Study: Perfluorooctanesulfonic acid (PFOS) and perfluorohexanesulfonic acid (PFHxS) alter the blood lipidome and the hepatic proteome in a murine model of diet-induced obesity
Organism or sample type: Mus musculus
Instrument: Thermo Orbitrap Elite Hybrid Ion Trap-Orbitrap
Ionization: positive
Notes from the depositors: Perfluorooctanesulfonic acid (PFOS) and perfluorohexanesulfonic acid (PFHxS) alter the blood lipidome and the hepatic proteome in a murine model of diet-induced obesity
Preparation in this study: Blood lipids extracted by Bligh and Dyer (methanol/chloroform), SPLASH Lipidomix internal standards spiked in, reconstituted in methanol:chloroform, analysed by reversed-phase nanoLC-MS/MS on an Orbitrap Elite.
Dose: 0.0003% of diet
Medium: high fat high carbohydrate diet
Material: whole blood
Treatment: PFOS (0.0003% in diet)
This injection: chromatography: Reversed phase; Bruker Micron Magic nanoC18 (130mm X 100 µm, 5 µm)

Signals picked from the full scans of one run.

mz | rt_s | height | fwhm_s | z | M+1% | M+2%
896.796 | 508 | 1.2e3 | 34 | - | - | -
709.764 | 508 | 9.9e2 | 88 | - | - | -
612.781 | 509 | 1.2e3 | 99 | - | - | -
500.804 | 509 | 9.5e2 | 17 | - | - | -
1065.747 | 510 | 9.5e2 | 138 | - | - | -
664.783 | 510 | 8.9e2 | 94 | - | - | -
1014.690 | 513 | 8.1e2 | 15 | - | - | -
844.794 | 516 | 1.6e3 | 111 | - | - | -
1059.731 | 516 | 9.6e2 | 110 | - | - | -
845.739 | 516 | 8.5e2 | 57 | - | - | -
929.772 | 521 | 1.6e3 | 83 | - | - | -
800.759 | 521 | 8.6e2 | 80 | - | - | -
606.825 | 522 | 1.5e3 | 108 | - | - | -
851.756 | 522 | 9.7e2 | 103 | - | - | -
923.755 | 524 | 1.4e3 | 22 | - | - | -
935.729 | 524 | 9.9e2 | 83 | 1 | 79 | -
470.850 | 527 | 1.2e3 | 111 | - | - | -
452.870 | 530 | 2.9e3 | 10 | - | - | -
454.867 | 530 | 2.6e3 | 10 | - | - | -
702.802 | 530 | 2.2e3 | 142 | - | - | -
702.863 | 530 | 2.0e3 | 113 | - | - | -
618.830 | 530 | 1.8e3 | 10 | - | - | -
754.805 | 530 | 1.4e3 | 122 | - | - | -
456.864 | 530 | 8.8e2 | 18 | - | - | -
578.801 | 533 | 1.5e3 | 206 | 1 | 59 | -
974.753 | 533 | 1.1e3 | 96 | - | - | -
930.777 | 533 | 9.0e2 | 61 | - | - | -
850.251 | 534 | 2.7e3 | 12 | - | - | -
766.778 | 536 | 1.1e3 | 108 | 1 | 48 | -
703.807 | 537 | 1.3e3 | 124 | - | - | -
736.783 | 537 | 1.2e3 | 63 | - | - | -
657.762 | 542 | 1.1e3 | 128 | - | - | -
624.786 | 542 | 1.0e3 | 12 | - | - | -
691.802 | 542 | 9.6e2 | 36 | - | - | -
1014.750 | 542 | 8.3e2 | 50 | - | - | -
1104.771 | 542 | 8.2e2 | 110 | - | - | -
924.759 | 543 | 8.9e2 | 32 | - | - | -
981.714 | 543 | 8.6e2 | 19 | - | - | -
838.838 | 545 | 2.2e3 | 195 | - | - | -
787.780 | 545 | 1.8e3 | 148 | - | - | -
923.815 | 545 | 1.7e3 | 82 | - | - | -
442.827 | 545 | 9.7e2 | 58 | - | - | -
929.711 | 545 | 9.4e2 | 48 | - | - | -
521.848 | 546 | 2.4e3 | 130 | - | - | -
521.787 | 546 | 8.8e2 | 51 | - | - | -
793.797 | 547 | 2.1e3 | 104 | - | - | -
1189.749 | 547 | 8.2e2 | 35 | - | - | -
878.775 | 549 | 1.1e3 | 29 | - | - | -
527.804 | 550 | 1.2e3 | 180 | - | - | -
1008.793 | 550 | 8.8e2 | 75 | - | - | -
872.758 | 552 | 1.1e3 | 57 | - | - | -
839.782 | 553 | 9.8e2 | 59 | - | - | -
975.757 | 553 | 8.7e2 | 57 | - | - | -
760.761 | 553 | 8.1e2 | 115 | - | - | -
709.824 | 555 | 1.7e3 | 120 | - | - | -
663.779 | 555 | 1.7e3 | 89 | - | - | -
845.799 | 556 | 1.3e3 | 53 | - | - | -
748.757 | 556 | 9.9e2 | 100 | - | - | -
618.773 | 557 | 1.1e3 | 29 | - | - | -
794.802 | 557 | 1.1e3 | 53 | - | - | -
652.810 | 557 | 1.1e3 | 9 | - | - | -
1059.790 | 557 | 1.1e3 | 50 | - | - | -
1110.788 | 557 | 8.7e2 | 52 | - | - | -
657.822 | 559 | 2.7e3 | 128 | 1 | 52 | -
838.777 | 559 | 1.7e3 | 83 | - | - | -
917.798 | 559 | 1.4e3 | 106 | - | - | -
787.841 | 560 | 2.8e3 | 498 | - | - | -
832.821 | 560 | 1.8e3 | 103 | - | - | -
742.800 | 560 | 1.4e3 | 82 | - | - | -
715.781 | 560 | 1.4e3 | 101 | - | - | -
974.813 | 560 | 1.2e3 | 151 | - | - | -
1053.774 | 560 | 1.1e3 | 41 | - | - | -
515.831 | 560 | 9.5e2 | 102 | - | - | -
437.875 | 560 | 9.5e2 | 7 | - | - | -
890.780 | 560 | 8.5e2 | 80 | - | - | -
572.845 | 562 | 3.3e3 | 143 | - | - | -
981.774 | 562 | 9.5e2 | 30 | - | - | -
452.881 | 565 | 3.4e3 | 718 | - | - | -
708.819 | 565 | 2.7e3 | 145 | - | - | -
651.805 | 565 | 2.5e3 | 96 | - | - | -
968.796 | 565 | 1.4e3 | 106 | - | - | -
476.199 | 568 | 8.1e2 | 46 | - | - | -
428.891 | 571 | 8.2e3 | 9 | - | - | -
452.870 | 571 | 7.7e3 | 9 | - | - | -
434.882 | 571 | 4.9e3 | 18 | - | - | -
454.867 | 571 | 4.7e3 | 10 | - | - | -
450.873 | 571 | 3.5e3 | 9 | - | - | -
456.864 | 571 | 2.5e3 | 9 | - | - | -
436.879 | 571 | 1.2e3 | 16 | - | - | -
447.123 | 577 | 5.1e3 | 178 | - | - | -
375.077 | 577 | 8.2e2 | 61 | - | - | -
689.158 | 580 | 1.1e3 | 100 | - | - | -
617.137 | 580 | 1.0e3 | 35 | - | - | -
527.069 | 582 | 1.7e3 | 70 | - | - | -
565.071 | 582 | 1.2e3 | 187 | 1 | 54 | -
687.201 | 582 | 1.0e3 | 40 | - | - | -
1112.290 | 582 | 9.2e2 | 10 | - | - | -
850.251 | 583 | 2.8e3 | 15 | - | - | -
1038.271 | 583 | 1.9e3 | 10 | - | - | -
1221.346 | 583 | 1.2e3 | 31 | - | - | -
